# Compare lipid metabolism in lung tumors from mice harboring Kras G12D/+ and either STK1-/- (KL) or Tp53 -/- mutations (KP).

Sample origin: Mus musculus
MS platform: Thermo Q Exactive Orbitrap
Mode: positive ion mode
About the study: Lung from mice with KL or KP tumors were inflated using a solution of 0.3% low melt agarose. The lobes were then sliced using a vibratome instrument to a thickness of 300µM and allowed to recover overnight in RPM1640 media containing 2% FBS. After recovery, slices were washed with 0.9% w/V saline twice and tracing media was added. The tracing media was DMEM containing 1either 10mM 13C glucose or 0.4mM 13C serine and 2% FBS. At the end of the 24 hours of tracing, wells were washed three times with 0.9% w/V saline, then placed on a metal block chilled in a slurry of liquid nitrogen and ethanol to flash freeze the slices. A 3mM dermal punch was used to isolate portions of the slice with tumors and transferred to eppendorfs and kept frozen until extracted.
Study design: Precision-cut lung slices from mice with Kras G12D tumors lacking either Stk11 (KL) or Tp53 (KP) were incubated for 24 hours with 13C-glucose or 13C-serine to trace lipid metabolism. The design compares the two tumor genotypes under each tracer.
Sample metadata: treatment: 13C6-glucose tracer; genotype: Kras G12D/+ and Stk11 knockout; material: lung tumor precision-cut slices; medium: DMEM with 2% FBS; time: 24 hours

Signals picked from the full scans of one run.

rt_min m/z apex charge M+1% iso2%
12.13 1509.171 1.5e6 1 123 -
12.13 744.336 1.3e6 - - -
12.14 1508.263 2.1e6 1 76 79
12.15 1507.153 2.3e6 - - -
12.15 1531.152 2.1e6 - - -
12.15 799.594 1.0e6 - - -
12.16 1514.093 1.7e6 1 109 -
12.16 1541.202 1.7e6 - - -
12.17 704.558 5.6e6 1 62 -
12.17 767.679 3.3e6 - - -
12.17 720.555 3.3e6 - - -
12.17 1496.048 2.7e6 1 134 63
12.17 817.593 1.8e6 - - -
12.17 775.595 1.5e6 - - -
12.17 743.542 1.3e6 - - -
12.17 690.544 1.2e6 - - -
12.17 692.522 5.4e6 1 53 -
12.17 676.528 2.9e6 1 47 -
12.17 1438.119 2.2e6 1 89 -
12.17 794.626 2.2e6 - - -
12.17 1534.156 2.0e6 1 102 -
12.17 1558.156 1.6e6 - - -
12.17 1516.194 1.3e6 - - -
12.17 607.508 1.2e6 - - -
12.18 1472.049 9.6e6 1 101 87
12.18 695.531 2.7e6 - - -
12.18 1440.138 2.7e6 1 84 -
12.19 746.509 3.4e6 - - -
12.19 1516.110 2.9e6 - - -
12.19 1514.186 2.2e6 - - -
12.19 754.537 2.1e6 1 65 -
12.19 1560.170 2.0e6 1 151 55
12.19 715.621 1.9e6 - - -
12.19 730.538 1.8e6 - - -
12.19 1457.078 1.5e6 - - -
12.19 1481.078 1.0e6 - - -
12.20 669.334 6.8e6 1 35 -
12.20 583.508 3.8e6 1 39 -
12.20 788.597 1.1e6 - - -
12.21 753.553 9.9e6 1 45 -
12.21 1492.109 8.0e6 - - -
12.21 1508.106 7.8e6 1 99 -
12.21 1536.170 7.5e6 1 94 39
12.21 702.533 4.6e6 1 35 -
12.21 1434.089 3.4e6 1 88 -
12.21 816.589 2.6e6 - - -
12.21 1516.217 2.0e6 1 137 -
12.21 1506.090 1.5e6 - - -
12.22 1507.187 9.4e6 1 72 91
12.22 1552.167 7.9e6 1 96 -
12.22 1501.173 5.1e6 - - -
12.22 1424.047 4.8e6 1 81 -
12.22 757.622 3.2e6 1 54 -
12.22 553.568 2.1e6 - - -
12.22 1519.229 2.0e6 - - -
12.22 1466.154 1.9e6 - - -
12.22 1550.151 1.9e6 1 114 -
12.23 789.681 2.5e6 - - -
12.24 1451.063 7.3e6 1 47 55
12.24 778.644 7.0e6 - - -
12.24 1536.217 5.9e6 1 87 -
12.24 1512.174 2.5e6 1 144 -
12.24 571.578 1.8e6 1 41 -
12.24 1567.150 1.4e6 - - -
12.24 1437.103 1.3e6 - - -
12.24 1543.214 1.3e6 - - -
12.24 769.613 1.0e7 - - -
12.24 779.647 7.6e6 1 33 36
12.24 1467.158 1.4e6 - - -
12.25 1500.170 8.4e6 - - -
12.25 1533.205 6.8e6 1 78 105
12.25 1493.136 4.3e6 - - -
12.25 585.524 2.9e6 - - -
12.25 787.674 2.7e6 1 70 -
12.25 1578.185 2.6e6 - - -
12.25 1535.124 2.4e6 - - -
12.25 786.671 2.0e6 - - -
12.26 770.617 1.0e7 - - -
12.26 1463.113 5.6e6 1 51 35
12.26 1426.059 2.2e6 1 85 -
12.26 783.661 2.0e6 1 80 -
12.26 786.581 1.3e6 - - -
12.26 554.571 1.0e6 - - -
12.27 767.607 8.7e6 - - -
12.27 1513.133 4.6e6 1 55 -
12.27 791.688 1.7e6 - - -
12.27 1452.101 1.5e6 - - -
12.28 720.543 8.8e6 - - -
12.28 1478.115 7.6e6 1 74 55
12.28 1492.131 4.9e6 - - -
12.28 728.571 1.3e6 - - -
12.28 586.527 1.1e6 - - -
12.29 556.493 3.4e6 - - -
12.29 1442.058 2.8e6 1 96 107
12.29 705.552 2.1e6 1 52 -
12.29 821.637 1.3e6 - - -
12.29 1471.088 1.1e6 - - -
12.29 1429.079 1.0e6 - - -
12.29 821.616 9.5e5 - - -
12.30 1476.074 4.4e6 1 72 -
12.30 524.466 4.2e6 - - -
12.30 577.519 3.3e6 1 59 -
12.30 944.769 2.8e6 - - -
12.30 785.667 2.8e6 - - -
12.30 1579.187 2.8e6 - - -
12.30 559.503 2.7e6 1 26 -
12.30 731.580 2.7e6 - - -
12.30 522.460 2.3e6 - - -
12.30 1468.073 2.2e6 1 73 -
12.30 729.575 1.7e6 - - -
12.30 549.565 1.4e6 - - -
12.31 1554.182 8.7e6 1 98 57
12.31 1508.163 8.5e6 1 109 46
12.31 550.568 3.2e6 1 34 -
12.31 730.575 3.0e6 - - -
12.31 552.575 2.9e6 - - -
12.31 1500.077 1.8e6 1 74 -
12.31 562.608 1.6e6 - - -
12.31 1559.199 1.2e6 - - -
12.31 730.538 1.0e6 - - -
12.31 1512.128 5.9e6 - - -
12.31 1482.142 4.9e6 1 109 46
12.31 763.664 3.0e6 - - -
12.31 1456.113 2.3e6 - - -
12.31 554.582 2.1e6 - - -
12.31 688.527 2.1e6 - - -
12.31 716.522 1.9e6 1 67 -
12.31 548.562 1.9e6 - - -
12.31 759.622 1.7e6 - - -
12.31 756.612 1.7e6 - - -
12.31 1472.101 1.6e6 1 73 81
12.31 1455.110 1.3e6 - - -
12.31 780.553 1.3e6 - - -
12.31 819.630 9.5e5 - - -
12.32 521.456 5.4e6 - - -
12.32 947.779 4.9e6 1 78 -
12.32 945.773 2.7e6 - - -
12.32 522.524 2.4e6 - - -
12.32 525.470 1.7e6 - - -
12.32 764.521 1.5e6 1 59 -
12.32 557.497 1.4e6 - - -
12.32 755.608 1.2e6 - - -
12.32 546.555 1.2e6 - - -
12.32 754.604 1.2e6 - - -
12.32 1498.116 1.1e6 - - -
12.32 812.544 1.1e6 - - -
12.32 564.615 1.0e6 - - -
12.32 1500.133 1.0e6 - - -
12.32 560.601 9.2e5 - - -
12.33 785.578 3.8e6 - - -
12.33 1559.125 1.5e6 - - -
12.33 1563.201 1.5e6 - - -
12.33 553.579 1.4e6 - - -
12.33 791.561 9.8e5 - - -
12.34 1594.178 1.1e7 1 112 -
12.34 755.569 7.5e6 1 47 -
12.34 744.603 5.5e6 - - -
12.34 740.522 3.5e6 1 41 -
12.34 714.618 2.8e6 - - -
12.34 1583.171 2.5e6 - - -
12.34 1580.198 2.5e6 - - -
12.34 703.574 1.9e6 1 58 -
12.34 757.555 1.7e6 - - -
12.34 1592.162 1.2e6 - - -
12.34 1470.083 1.1e6 - - -
12.34 848.647 1.1e6 - - -
12.34 680.525 9.1e5 - - -
12.35 1568.161 9.7e6 1 98 -
12.35 732.589 9.6e6 1 48 -
12.35 807.572 5.8e6 - - -
12.35 873.764 4.2e6 - - -
12.35 1552.125 4.0e6 1 97 -
12.35 1668.194 3.3e6 1 95 67
12.35 1550.191 3.0e6 1 53 -
12.35 745.622 2.9e6 - - -
12.35 798.600 2.8e6 1 57 -
12.35 871.757 2.7e6 - - -
12.35 1626.145 2.5e6 1 93 -
12.35 1628.200 1.8e6 1 122 57
12.35 800.558 1.6e6 - - -
12.35 772.524 1.4e6 - - -
12.35 861.668 1.4e6 - - -
12.36 633.519 5.3e6 1 43 -
12.36 804.591 2.5e6 1 78 -
12.36 1560.136 2.5e6 1 91 76
12.36 1516.074 2.1e6 1 121 -
12.36 1604.196 2.0e6 1 84 54
12.36 1587.153 1.6e6 - - -
12.36 704.559 1.6e6 - - -
12.36 1542.087 1.6e6 1 73 96
12.36 778.564 1.5e6 - - -
12.36 708.544 1.5e6 - - -
12.36 849.651 1.3e6 1 77 -
12.36 1564.207 1.3e6 - - -
12.36 802.625 1.3e6 - - -
12.37 630.509 6.0e6 1 40 -
12.37 651.534 2.1e6 - - -
12.37 856.581 2.1e6 - - -
12.37 720.555 1.9e6 - - -
12.37 762.661 1.8e6 - - -
